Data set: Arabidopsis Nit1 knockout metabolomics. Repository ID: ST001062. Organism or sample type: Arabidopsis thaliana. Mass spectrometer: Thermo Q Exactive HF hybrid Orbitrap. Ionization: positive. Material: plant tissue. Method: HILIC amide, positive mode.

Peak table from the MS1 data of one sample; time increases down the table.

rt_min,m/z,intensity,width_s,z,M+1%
10.15,86.9640,7.0e5,9,-,-
10.15,328.8983,5.6e5,3,-,-
10.15,209.0429,5.5e5,3,-,-
10.15,426.9290,4.2e6,4,1,11
10.15,203.2232,4.1e6,5,1,13
10.15,380.8969,4.0e6,6,-,-
10.15,259.9373,3.9e6,7,-,-
10.15,604.7915,2.9e6,4,-,-
10.15,459.8864,2.6e6,4,-,-
10.15,406.4157,2.2e6,4,-,-
10.15,348.8685,1.9e6,5,-,-
10.15,389.8954,1.9e6,4,-,-
10.15,478.8265,1.3e6,5,-,-
10.15,61.0075,1.3e6,7,-,-
10.15,330.4303,1.2e6,4,-,-
10.15,645.8181,1.2e6,4,-,-
10.15,345.8790,1.2e6,7,-,-
10.15,622.8021,1.1e6,5,-,-
10.15,395.4089,1.0e6,3,-,-
10.15,129.9814,8.2e5,12,-,-
10.15,260.2084,7.6e5,3,-,-
10.15,580.8391,7.4e5,3,-,-
10.15,63.9857,7.0e5,6,-,-
10.15,407.9055,6.3e5,3,-,-
10.15,80.9888,5.9e5,4,-,-
10.16,88.9527,4.2e6,9,-,-
10.16,448.3786,2.7e6,4,-,-
10.16,277.9478,2.0e6,6,-,-
10.16,504.3525,1.7e6,4,-,-
10.16,430.3676,1.5e6,3,-,-
10.16,569.3312,1.4e6,3,-,-
10.16,63.9846,1.0e6,6,-,-
10.16,108.5364,9.3e5,4,-,-
10.16,496.8371,6.6e5,2,-,-
10.16,436.8705,6.6e5,2,-,-
10.16,625.3042,6.5e5,2,-,-
10.16,560.3261,6.3e5,3,-,-
10.16,318.9222,6.2e5,4,-,-
10.17,439.3731,2.9e6,4,-,-
10.17,338.9339,2.0e6,4,-,-
10.17,91.0276,2.0e6,4,-,-
10.17,450.8810,1.8e6,4,-,-
10.17,100.0329,1.3e6,5,-,-
10.17,366.8791,1.1e6,6,-,-
10.17,734.7491,1.0e6,4,-,-
10.17,471.3948,8.4e5,4,-,-
10.17,350.4420,8.1e5,4,-,-
10.17,133.9762,8.0e5,6,-,-
10.17,79.5196,7.3e5,3,-,-
10.17,524.8656,5.4e5,3,-,-
10.17,320.4168,5.3e5,4,-,-
10.17,374.3942,2.8e6,5,-,-
10.17,320.9231,2.0e6,4,2,24
10.17,236.9213,1.7e6,7,-,-
10.17,513.3570,1.0e6,2,-,-
10.17,147.9896,9.4e5,9,-,-
10.17,396.9040,9.4e5,3,-,-
10.17,495.3465,8.7e5,3,-,-
10.17,298.0423,8.2e5,6,-,-
10.17,383.9012,7.9e5,3,2,53
10.17,92.5223,7.7e5,2,-,-
10.17,450.3753,7.0e5,3,-,-
10.17,441.3695,5.9e5,3,-,-
10.17,386.4037,5.4e5,3,-,-
10.18,218.9107,3.2e6,9,-,-
10.18,339.0690,1.5e6,10,-,-
10.18,327.4258,1.3e6,3,-,-
10.18,365.3887,1.2e6,4,-,-
10.18,176.5538,1.2e6,3,-,-
10.18,140.9178,1.2e6,6,-,-
10.18,427.8650,9.6e5,3,-,-
10.18,404.9163,9.4e5,4,-,-
10.18,158.9279,8.6e5,5,-,-
10.18,387.8979,8.1e5,3,-,-
10.18,458.4552,7.1e5,1,-,-
10.18,392.4050,6.3e5,3,-,-
10.18,386.3776,6.3e5,3,-,-
10.18,208.9758,6.2e5,2,-,-
10.18,346.8712,5.6e5,3,-,-
10.18,504.8534,5.3e5,3,-,-
10.19,177.9482,2.8e6,3,-,-
10.19,195.9589,1.9e6,4,-,-
10.19,405.0097,1.3e6,2,-,-
10.19,605.0091,1.2e6,2,-,-
10.19,276.9332,1.1e6,3,-,-
10.19,265.4253,7.0e5,2,-,-
10.19,284.8901,6.4e5,2,-,-
10.19,125.9608,6.1e5,5,-,-
10.19,332.9067,6.0e5,3,-,-
10.19,101.5277,5.5e5,3,-,-
10.19,451.3567,5.5e5,2,-,-
10.19,453.8594,5.4e5,3,-,-
10.19,368.8426,5.3e5,3,-,-
10.19,81.5206,3.2e6,2,-,-
10.19,325.9169,2.8e6,3,-,-
10.19,125.9915,1.9e6,6,-,-
10.19,162.0074,1.8e6,9,-,-
10.19,125.9933,1.8e6,2,-,-
10.19,391.8586,1.6e6,2,-,-
10.19,145.0004,1.5e6,9,-,-
10.19,341.9122,1.5e6,3,-,-
10.19,300.9638,1.3e6,5,-,-
10.19,409.8691,1.1e6,2,-,-
10.19,288.4412,8.9e5,2,-,-
10.19,350.8322,8.3e5,3,-,-
10.19,397.8856,8.0e5,3,-,-
10.19,302.9271,7.9e5,1,-,-
10.19,353.4202,7.1e5,3,-,-
10.19,125.9957,7.0e5,3,-,-
10.19,155.5048,6.4e5,2,-,-
10.19,521.8159,5.8e5,2,-,-
10.20,171.0055,3.7e6,7,-,-
10.20,348.9327,2.5e6,3,-,-
10.20,236.9854,2.5e6,3,-,-
10.20,297.9745,2.2e6,5,1,18
10.20,260.0014,1.9e6,2,-,-
10.20,307.9062,1.6e6,3,-,-
10.20,168.0102,1.2e6,7,-,-
10.20,139.0179,1.1e6,2,-,-
10.20,102.5356,9.7e5,2,-,-
10.20,111.5409,9.4e5,3,-,-
10.20,432.8854,9.2e5,3,-,-
10.20,122.5472,6.7e5,5,-,-
10.20,267.9278,6.4e5,3,-,-
10.20,387.9080,5.4e5,2,-,-
10.20,86.9558,1.1e6,10,-,-
10.21,125.9807,1.4e6,5,-,-
10.21,316.0528,8.8e5,10,-,-
10.21,77.0388,5.5e5,4,-,-
10.22,125.9919,1.6e6,8,-,-
10.22,84.9627,8.1e5,5,-,-
10.22,126.0121,6.7e5,5,-,-
10.22,146.1591,1.1e6,11,-,-
10.23,125.9815,1.1e6,7,-,-
10.24,77.0389,6.9e5,6,-,-
10.25,125.9791,7.8e5,5,-,-
10.25,111.5408,8.1e5,2,-,-
10.26,214.1016,8.5e5,6,-,-
10.26,79.0213,5.8e5,5,-,-
10.26,132.9028,5.5e5,4,-,-
10.27,131.1291,7.5e5,10,-,-
10.29,112.1121,3.6e6,2,-,-
10.31,184.0032,8.2e5,55,-,-
10.31,112.1122,3.7e6,2,-,-
10.31,88.0232,1.6e6,3,-,-
10.33,128.0193,9.7e5,28,-,-
10.34,112.1121,2.7e6,2,-,-
10.34,184.0735,1.0e6,62,-,-
10.36,88.0758,4.1e6,8,-,-
10.36,146.1587,7.9e5,21,-,-
10.36,102.0550,6.3e5,2,-,-
10.37,74.0965,2.1e6,4,-,-
10.37,79.0213,5.9e5,9,-,-
10.40,88.0758,3.9e6,4,-,-
10.41,74.0965,2.2e6,3,-,-
10.41,99.5312,1.3e6,5,-,-
10.42,97.9914,5.7e5,1,-,-
10.43,118.0652,1.7e6,3,-,-
10.43,118.0865,2.6e6,3,-,-
10.44,74.0965,2.0e6,2,-,-
10.46,88.0758,3.7e6,2,-,-
10.49,88.0758,4.2e6,3,-,-
10.49,112.1121,2.7e6,11,-,-
10.49,74.0965,2.2e6,3,-,-
10.50,118.0652,1.8e6,7,-,-
10.54,74.0965,2.4e6,4,-,-
10.54,163.1329,2.4e6,47,-,-
10.54,102.0551,7.1e5,23,-,-
10.54,79.0213,6.6e5,24,-,-
10.55,72.0810,1.4e6,3,-,-
10.59,118.0863,3.1e6,3,-,-
10.59,74.0965,2.3e6,2,-,-
10.61,141.0004,2.3e6,34,-,-
10.61,77.0389,7.3e5,38,-,-
10.61,216.0946,7.0e5,150,1,12
10.62,88.0758,4.2e6,8,-,-
10.63,84.0445,1.0e6,6,-,-
10.65,88.0758,4.2e6,3,-,-
10.65,84.0445,1.1e6,5,-,-
10.69,118.0863,3.2e6,8,-,-
10.70,88.0758,4.2e6,3,-,-
10.70,61.0399,1.3e6,26,-,-
10.71,74.0965,2.3e6,12,-,-
10.73,143.9970,1.7e6,3,-,-
10.74,61.0399,1.2e6,2,-,-
10.76,118.0863,3.2e6,3,-,-
10.76,143.9970,1.9e6,14,-,-
10.76,72.0809,1.0e6,8,-,-
10.79,61.0399,1.3e6,5,-,-
10.80,88.0758,4.2e6,5,-,-
10.81,84.0445,9.6e5,3,-,-
10.83,84.9598,3.5e6,1,-,-
10.83,214.0802,8.5e5,15,-,-
10.83,217.0887,7.3e5,118,-,-
10.85,118.0863,3.1e6,5,-,-
10.85,118.0652,1.7e6,5,-,-
10.86,102.0551,8.0e5,13,-,-
10.87,84.9598,3.1e6,7,-,-
10.88,88.0758,4.2e6,5,-,-
10.88,118.0863,3.4e6,2,-,-
10.88,61.0399,1.4e6,3,-,-
10.88,112.1122,1.1e6,9,-,-
10.89,72.0810,8.6e5,3,1,4
10.89,79.0213,8.2e5,3,-,-
10.89,74.0601,6.2e5,49,-,-
10.90,61.0399,1.5e6,2,-,-
10.91,74.0965,2.2e6,3,-,-
10.93,118.0863,3.3e6,2,-,-
10.93,84.0445,1.0e6,11,-,-
10.93,79.0213,7.1e5,2,-,-
10.94,88.0758,4.2e6,2,-,-
10.94,118.0652,1.7e6,6,-,-
10.94,72.0810,9.1e5,2,-,-
10.97,84.9598,2.5e6,2,-,-
10.97,214.1018,1.1e6,55,-,-
10.99,88.0758,4.3e6,3,-,-
10.99,129.1387,2.6e6,5,-,-
10.99,112.1122,8.6e5,8,-,-
10.99,74.0965,2.2e6,2,-,-
10.99,102.0551,7.4e5,11,-,-
10.99,79.0213,7.2e5,3,-,-
11.00,118.0864,3.3e6,5,-,-
11.01,88.0758,4.1e6,3,-,-
11.01,84.9598,2.1e6,3,-,-
11.02,129.1387,2.1e6,5,-,-
11.03,84.9599,2.1e6,3,-,-
11.03,214.0802,8.5e5,6,-,-
11.04,74.0965,2.2e6,2,-,-
11.04,61.0399,1.6e6,11,-,-
11.07,74.0965,2.0e6,3,-,-
11.07,118.0652,1.7e6,9,-,-
11.08,118.0863,3.4e6,5,-,-
11.10,74.0601,5.5e5,7,-,-
11.10,88.0758,4.1e6,10,-,-
11.11,74.0966,1.6e6,3,-,-
11.13,129.1387,1.2e6,6,-,-
11.16,84.0445,9.5e5,4,-,-
11.18,118.0863,3.2e6,7,-,-
11.18,141.0005,2.3e6,27,-,-
11.18,61.0399,1.6e6,5,-,-
11.18,84.9598,1.6e6,2,-,-
11.18,214.0775,9.6e5,98,-,-
11.19,84.0445,9.2e5,2,-,-
11.19,77.0389,8.2e5,21,-,-
11.21,118.0652,1.6e6,4,-,-
11.21,84.0445,1.1e6,3,-,-
11.21,72.0809,6.8e5,7,-,-
11.21,88.0758,4.3e6,4,-,-
11.21,74.0965,1.9e6,2,-,-
11.23,74.0965,2.1e6,3,-,-
11.23,61.0399,1.7e6,3,-,-
11.23,84.9598,1.5e6,3,-,-
11.25,141.0005,2.3e6,42,1,7
11.25,84.9598,1.5e6,2,-,-
11.26,61.0399,1.8e6,3,-,-
11.27,118.0652,1.6e6,7,-,-
11.28,129.1387,1.2e6,3,-,-
11.29,118.0863,3.8e6,6,-,-
11.30,74.0965,2.3e6,6,1,4
11.30,84.0445,1.2e6,5,1,6
11.30,79.0213,8.5e5,11,-,-
11.30,102.0551,8.0e5,9,-,-
11.30,72.0809,7.1e5,21,-,-
11.30,74.0601,6.6e5,16,-,-
11.31,129.1387,1.1e6,6,-,-
11.34,202.1261,7.0e5,101,-,-
11.37,84.9598,1.3e6,10,-,-
11.38,102.0551,7.3e5,5,1,5
11.38,132.0478,5.6e5,65,-,-
11.39,88.0759,4.2e6,3,-,-
11.39,84.0445,1.2e6,6,-,-
11.39,61.0399,1.9e6,10,1,1
11.39,79.0213,7.6e5,5,-,-
11.41,74.0965,1.6e6,3,-,-
11.42,77.0389,8.3e5,8,-,-
11.42,233.1123,6.8e5,139,-,-
11.43,88.0759,4.3e6,2,-,-
11.45,77.0389,8.2e5,12,-,-
11.47,74.0965,2.0e6,7,-,-
11.47,79.0213,7.7e5,3,-,-
11.47,74.0601,6.6e5,14,-,-
11.47,88.0758,4.2e6,3,-,-
11.51,129.1387,8.5e5,23,-,-
11.51,61.0399,2.0e6,3,-,-
11.52,84.0445,1.2e6,7,-,-
11.52,259.1477,1.2e6,79,-,-
11.52,102.0551,8.0e5,11,1,4
11.53,79.0213,8.2e5,3,-,-
11.54,74.0965,1.9e6,4,-,-
11.55,118.0863,3.7e6,6,-,-
11.55,118.0653,1.2e6,3,-,-
11.56,79.0213,8.7e5,2,-,-
11.56,61.0399,2.0e6,3,-,-
11.59,88.0758,4.1e6,5,-,-
11.59,141.9587,9.2e5,57,-,-
11.60,214.0992,9.6e5,12,-,-
11.61,79.0213,7.3e5,4,-,-
11.62,102.0551,6.5e5,3,-,-
11.63,118.0865,3.2e6,3,-,-
11.63,125.9863,1.8e6,14,-,-
11.63,182.9853,8.7e5,80,-,-
11.63,72.0809,6.0e5,34,-,-
11.65,74.0965,2.1e6,4,-,-
11.65,84.0445,1.0e6,3,-,-
11.65,77.0388,7.7e5,2,1,6
11.67,88.0758,4.5e6,4,-,-
11.67,61.0399,1.9e6,4,-,-
11.67,118.0652,1.5e6,4,-,-
11.67,84.0445,1.1e6,3,-,-
11.67,79.0213,7.6e5,5,-,-
11.67,102.0550,7.4e5,4,-,-
11.69,163.1330,2.5e6,79,-,-
11.69,88.0759,3.9e6,3,-,-
11.71,74.0965,1.9e6,5,-,-
11.71,74.0601,6.3e5,15,-,-
11.72,84.0445,1.0e6,3,-,-
11.72,77.0389,7.7e5,12,-,-
11.75,79.0213,9.5e5,2,-,-
11.75,118.0863,3.4e6,4,-,-
11.75,61.0399,2.2e6,8,-,-
11.75,74.0965,2.1e6,7,-,-
11.75,84.0445,1.2e6,5,-,-
11.78,79.0213,7.8e5,2,-,-
11.78,102.0551,8.4e5,11,-,-
11.80,141.9587,8.0e5,27,-,-
11.81,79.0213,7.1e5,3,-,-
11.82,118.0863,3.2e6,3,-,-
11.82,118.0652,1.7e6,13,-,-
11.87,214.0802,7.8e5,9,-,-
11.87,79.0213,6.8e5,2,-,-
11.87,77.0389,7.0e5,2,1,7
11.88,118.0863,2.9e6,2,-,-
11.88,144.9823,8.7e5,103,-,-
11.90,79.0213,6.4e5,3,-,-
11.91,61.0399,2.2e6,6,-,-
11.91,125.9864,1.1e6,10,-,-
11.91,74.0601,5.4e5,3,-,-
11.91,130.0500,5.4e5,126,-,-
11.93,74.0965,1.8e6,2,-,-
11.93,79.0213,6.2e5,2,-,-
11.93,77.0389,8.0e5,5,-,-
11.96,74.0965,2.1e6,3,-,-
11.96,84.0445,1.0e6,2,-,-
12.00,163.1330,2.4e6,12,-,-
12.00,74.0965,1.8e6,4,-,-
12.00,84.0445,1.0e6,5,-,-
12.00,102.1278,5.4e5,25,-,-
12.00,118.0652,1.7e6,4,-,-
12.03,61.0399,2.0e6,6,-,-
12.04,79.0213,6.3e5,3,-,-
12.04,74.0965,1.7e6,4,1,6
12.06,84.0445,9.0e5,4,-,-
12.08,141.0005,2.1e6,67,1,8
12.08,214.0802,8.4e5,6,-,-
12.08,77.0389,7.6e5,8,1,5
12.09,88.0758,4.3e6,1,-,-
12.09,118.0652,1.8e6,6,-,-
12.09,79.0213,7.2e5,2,-,-
12.11,118.0864,2.9e6,3,-,-
12.12,84.0445,9.0e5,2,-,-
12.13,61.0399,1.9e6,4,1,1
12.13,88.0758,4.3e6,16,-,-
12.13,79.0213,6.6e5,2,-,-
12.13,102.0551,5.8e5,6,-,-
12.13,74.0601,5.4e5,9,-,-
12.15,74.0965,1.9e6,5,-,-
12.15,84.0445,9.0e5,2,-,-
12.16,163.1330,2.5e6,45,-,-
12.18,74.0966,1.5e6,2,-,-
12.19,107.9669,5.8e5,17,-,-
12.21,118.0863,3.2e6,8,-,-
12.22,118.0652,1.9e6,8,-,-
12.22,84.0445,9.2e5,5,-,-
12.22,79.0213,7.7e5,6,-,-
12.22,203.2232,7.2e5,61,-,-
12.22,74.0601,5.9e5,5,-,-
12.22,102.0551,5.7e5,3,1,5
12.25,74.0965,1.7e6,4,-,-
12.25,102.1278,6.1e5,21,-,-
12.25,102.0551,5.9e5,5,1,5
12.25,107.9669,5.8e5,4,-,-
12.27,61.0399,1.9e6,5,-,-
12.30,107.9669,6.5e5,2,-,-
12.31,118.0652,1.8e6,9,-,-
12.32,214.1014,6.8e5,3,-,-
12.33,77.0389,7.2e5,9,-,-
12.36,88.0758,4.1e6,2,-,-
12.36,118.0863,3.0e6,7,-,-
12.36,102.0551,6.1e5,16,-,-
12.38,107.9669,6.8e5,5,-,-
12.39,214.1012,8.2e5,4,-,-
12.39,214.0802,8.2e5,19,-,-
12.41,107.9669,7.6e5,3,-,-
12.45,118.0863,2.8e6,5,-,-
12.46,88.0758,4.0e6,8,-,-
12.46,118.0652,1.8e6,9,-,-
12.47,61.0399,1.9e6,8,-,-
12.47,74.0965,1.5e6,8,-,-
12.47,84.0445,8.6e5,4,-,-
12.47,79.0213,6.8e5,8,-,-
